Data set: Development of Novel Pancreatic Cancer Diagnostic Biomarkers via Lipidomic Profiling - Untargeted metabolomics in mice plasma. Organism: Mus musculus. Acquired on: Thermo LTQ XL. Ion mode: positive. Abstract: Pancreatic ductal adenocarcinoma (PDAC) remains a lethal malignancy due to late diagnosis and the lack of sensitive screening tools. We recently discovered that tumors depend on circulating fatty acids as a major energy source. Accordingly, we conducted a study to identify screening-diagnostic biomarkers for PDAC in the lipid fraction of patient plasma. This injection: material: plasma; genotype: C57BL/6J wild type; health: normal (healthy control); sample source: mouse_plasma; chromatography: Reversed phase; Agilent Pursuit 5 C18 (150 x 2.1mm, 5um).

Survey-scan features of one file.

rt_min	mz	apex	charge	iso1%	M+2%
6.81	259.189	2.8e5	-	-	-
6.83	195.035	2.1e5	-	-	-
6.86	115.291	2.4e5	-	-	-
6.87	209.050	2.6e5	-	-	-
6.90	452.480	6.6e5	-	-	-
6.90	806.563	2.9e5	-	-	-
6.94	104.106	5.0e5	-	-	-
6.94	784.581	1.8e6	1	49	-
6.94	115.289	4.3e5	-	-	-
6.95	369.349	1.4e7	1	28	4
6.95	758.565	3.9e6	1	47	10
6.95	782.566	5.9e5	-	-	-
6.95	810.597	4.4e5	-	-	-
7.00	301.139	8.2e5	-	-	-
7.00	279.157	6.2e5	-	-	-
7.00	281.171	4.3e5	-	-	-
7.01	391.282	4.4e5	-	-	-
7.02	259.202	6.8e5	-	-	-
7.02	149.022	5.6e5	-	-	-
7.03	772.583	4.6e5	-	-	-
7.06	259.281	5.6e5	-	-	-
7.06	272.293	1.3e6	-	-	-
7.08	734.564	3.7e5	-	-	-
7.09	834.596	5.8e5	1	53	-
7.15	782.562	1.6e5	-	-	-
7.16	760.581	3.0e6	1	45	12
7.19	145.912	1.7e5	-	-	-
7.20	115.288	2.0e5	-	-	-
7.28	810.596	1.1e6	1	48	-
7.28	383.365	3.1e5	-	-	-
7.31	259.203	3.0e5	-	-	-
7.31	259.281	2.2e5	-	-	-
7.35	185.091	3.6e5	-	-	-
7.35	143.045	3.2e5	-	-	-
7.35	115.014	1.9e5	-	-	-
7.38	808.578	2.3e5	-	-	-
7.38	145.932	2.0e5	-	-	-
7.38	786.596	2.1e6	-	-	-
7.42	787.600	1.0e6	1	28	-
7.53	421.399	3.0e5	-	-	-
